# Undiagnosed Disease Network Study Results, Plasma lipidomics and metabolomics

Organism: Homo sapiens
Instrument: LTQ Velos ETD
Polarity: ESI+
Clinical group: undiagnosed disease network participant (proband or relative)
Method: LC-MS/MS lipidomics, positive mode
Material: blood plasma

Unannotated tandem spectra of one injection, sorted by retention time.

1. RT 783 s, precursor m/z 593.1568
<pre>
'355.0870' '100'
'575.5247' '46'
'371.0805' '26'
'584.9810' '24'
'574.5668' '21'
'557.1959' '11'
'533.4114' '9'
'163.0187' '9'
'489.1501' '7'
'561.4991' '7'
'535.3069' '7'
'459.0526' '6'
'584.2556' '6'
'461.4209' '5'
'391.4398' '5'
'543.5929' '5'
'546.8561' '5'
'341.3960' '4'
'435.4967' '4'
'507.9021' '4'
'576.4391' '4'
'534.5673' '3'
'472.2504' '3'
'519.4616' '3'
'415.1753' '3'
'185.1275' '3'
'532.4482' '3'
'151.1750' '3'
'437.3424' '2'
'407.2556' '2'
'577.1537' '2'
'547.6959' '2'
'317.3962' '2'
'399.2864' '2'
'558.4111' '2'
'508.8970' '2'
</pre>

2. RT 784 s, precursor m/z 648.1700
<pre>
'599.0312' '100'
'630.4671' '79'
'629.4500' '36'
'613.1825' '34'
'587.3983' '24'
'361.0925' '21'
'631.3179' '21'
'360.1192' '18'
'375.2626' '18'
'374.1862' '17'
'359.1552' '15'
'590.6885' '15'
'562.6268' '13'
'376.1493' '13'
'592.4571' '13'
'362.2900' '12'
'377.1674' '11'
'307.0349' '11'
'584.8953' '10'
'373.1055' '10'
'589.5107' '10'
'446.3283' '10'
'591.4443' '9'
'490.4050' '9'
'357.0851' '9'
'449.2458' '8'
'616.3854' '8'
'573.3225' '8'
'596.4393' '7'
'170.9777' '7'
'578.6045' '7'
'487.2284' '6'
'140.9326' '6'
'432.2144' '6'
'425.1344' '6'
'337.2696' '5'
</pre>

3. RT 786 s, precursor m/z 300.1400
<pre>
'282.2712' '100'
'283.2920' '94'
'240.1587' '41'
'241.1000' '36'
'272.2747' '25'
'284.2132' '24'
'170.1732' '22'
'211.0374' '22'
'186.0180' '19'
'255.2899' '18'
'258.2194' '17'
'182.0349' '13'
'253.1509' '13'
'236.8949' '12'
'104.1206' '10'
'242.2928' '10'
'226.7852' '9'
'96.0652' '9'
'216.0840' '9'
'195.1993' '8'
'109.1029' '8'
'260.0430' '8'
'121.0732' '7'
'106.0107' '6'
'205.9447' '5'
'119.1042' '5'
'248.9056' '3'
'213.9722' '3'
'110.1164' '2'
</pre>

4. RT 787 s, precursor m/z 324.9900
<pre>
'324.9864' '100'
'309.9624' '1'
</pre>

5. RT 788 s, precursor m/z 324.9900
<pre>
'307.2146' '100'
'265.1710' '22'
'267.0821' '20'
'308.2546' '17'
'279.3036' '15'
'251.1512' '12'
'289.3082' '10'
'306.1830' '9'
'191.1272' '9'
'123.1281' '9'
'171.1558' '8'
'209.1269' '8'
'253.2701' '7'
'242.2257' '7'
'283.1598' '6'
'261.2909' '6'
'264.1407' '6'
'180.9826' '5'
'193.1029' '5'
'266.3295' '5'
'155.0935' '5'
'293.2458' '4'
'247.1927' '4'
'167.1340' '4'
'165.0772' '4'
'195.0861' '4'
'111.1065' '4'
'95.0746' '4'
'237.2008' '4'
'260.2355' '4'
'243.0077' '4'
'280.1559' '4'
'234.8150' '3'
'205.0694' '3'
'290.2748' '3'
'269.1734' '3'
</pre>

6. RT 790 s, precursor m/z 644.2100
<pre>
'594.9668' '100'
'372.9852' '46'
'356.9938' '35'
'609.0691' '24'
'371.0768' '22'
'447.1081' '21'
'223.0035' '18'
'356.0704' '14'
'354.9995' '14'
'372.1403' '11'
'446.0693' '11'
'627.6166' '10'
'445.1131' '10'
'579.0743' '9'
'593.2615' '9'
'191.1290' '4'
'555.4617' '3'
'607.7441' '3'
'430.0912' '3'
'207.0536' '3'
'578.2903' '3'
'224.9607' '3'
'516.8630' '2'
'626.8464' '2'
'543.1631' '2'
'226.9374' '2'
'431.0653' '2'
'329.9239' '2'
'163.0768' '2'
'570.1160' '2'
'223.9309' '2'
'398.0836' '2'
'508.2532' '2'
'572.4426' '2'
'342.1196' '1'
'329.2265' '1'
</pre>

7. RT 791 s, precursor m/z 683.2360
<pre>
'665.4661' '100'
'625.0649' '74'
'597.9854' '50'
'674.0978' '43'
'609.3562' '35'
'666.2823' '30'
'623.2539' '29'
'311.2193' '20'
'664.4084' '20'
'579.7869' '19'
'595.4130' '19'
'625.9608' '19'
'547.2604' '18'
'469.1692' '18'
'639.5590' '17'
'598.8492' '17'
'416.1059' '16'
'619.7328' '13'
'499.8654' '13'
'503.9603' '13'
'487.2865' '13'
'559.4943' '12'
'651.8529' '12'
'648.3601' '11'
'338.1200' '11'
'301.2087' '11'
'380.4305' '10'
'675.2571' '10'
'645.1154' '10'
'597.0159' '10'
'435.2695' '10'
'594.5449' '10'
'543.4196' '10'
'383.2991' '9'
'391.2451' '9'
'576.2870' '9'
</pre>

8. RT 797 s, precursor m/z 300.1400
<pre>
'283.1335' '100'
'281.9856' '60'
'240.0463' '45'
'254.2077' '25'
'239.0891' '22'
'270.3401' '14'
'247.2153' '13'
'99.9978' '12'
'215.1412' '11'
'209.0474' '11'
'242.0504' '10'
'236.0051' '9'
'183.0684' '9'
'173.0873' '8'
'113.0294' '8'
'240.7989' '7'
'211.2366' '7'
'95.0867' '5'
'260.0800' '5'
'125.0092' '4'
'227.1589' '4'
'73.0107' '4'
'107.0883' '4'
'169.9590' '4'
'143.0368' '3'
'265.0134' '3'
'178.9454' '3'
'167.9167' '3'
'272.3023' '2'
'258.9570' '2'
'232.0814' '2'
'100.9722' '2'
'138.9742' '2'
</pre>

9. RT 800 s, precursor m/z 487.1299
<pre>
'431.0584' '100'
'415.0267' '89'
'469.3305' '12'
'375.1792' '5'
'371.2038' '3'
'413.2841' '3'
'283.1470' '3'
'427.2928' '3'
'478.4020' '3'
'401.9438' '2'
'468.3826' '2'
'429.0841' '2'
'445.2142' '2'
'443.3184' '2'
'455.5588' '2'
'399.1379' '2'
'470.3457' '2'
'441.3962' '2'
'451.3503' '2'
'431.8636' '2'
'383.1393' '1'
'373.2295' '1'
'251.2715' '1'
'303.1809' '1'
'397.1001' '1'
'400.9662' '1'
'327.2189' '1'
'453.1440' '1'
'355.1546' '1'
'313.3097' '1'
'479.0957' '1'
'343.0714' '1'
</pre>

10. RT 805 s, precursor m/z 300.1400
<pre>
'283.1574' '100'
'282.0983' '50'
'240.0373' '33'
'254.1688' '26'
'245.2839' '24'
'223.0472' '16'
'226.1213' '16'
'127.0172' '16'
'242.0114' '15'
'170.9259' '15'
'213.1322' '15'
'210.9672' '13'
'235.9608' '13'
'258.0370' '12'
'259.0950' '12'
'206.9584' '11'
'166.9932' '9'
'148.0655' '8'
'272.3374' '8'
'243.1850' '8'
'168.1421' '7'
'256.0826' '7'
'238.0832' '7'
'265.1711' '6'
'98.0017' '6'
'118.0231' '5'
'105.8824' '4'
'202.1977' '4'
'228.1865' '4'
'277.0810' '3'
'101.0229' '3'
'126.0381' '2'
'212.2718' '2'
'123.1532' '2'
</pre>

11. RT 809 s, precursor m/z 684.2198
<pre>
'578.9647' '100'
'634.9579' '45'
'560.9504' '19'
'667.5048' '17'
'563.0779' '16'
'569.3704' '9'
'665.6287' '8'
'666.4835' '8'
'357.0616' '6'
'598.9193' '5'
'371.1495' '5'
'283.2035' '4'
'327.0675' '4'
'429.1603' '4'
'625.4079' '3'
'459.3496' '3'
'561.5570' '3'
'415.2528' '3'
'624.3871' '3'
'341.0229' '3'
'579.5934' '3'
'505.0960' '3'
'623.5547' '3'
'599.8010' '2'
'636.6870' '2'
'633.6604' '2'
'621.1885' '2'
'367.3274' '2'
'668.1929' '2'
'552.2035' '2'
'221.0416' '2'
'639.8210' '2'
'608.5457' '2'
'413.0995' '2'
'570.4787' '2'
'489.0158' '2'
</pre>

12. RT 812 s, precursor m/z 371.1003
<pre>
'285.0095' '100'
'355.0696' '86'
'266.9987' '52'
'281.0512' '9'
'149.0448' '6'
'299.0605' '6'
'268.9784' '4'
'339.0370' '3'
'91.0568' '1'
'167.0558' '1'
</pre>
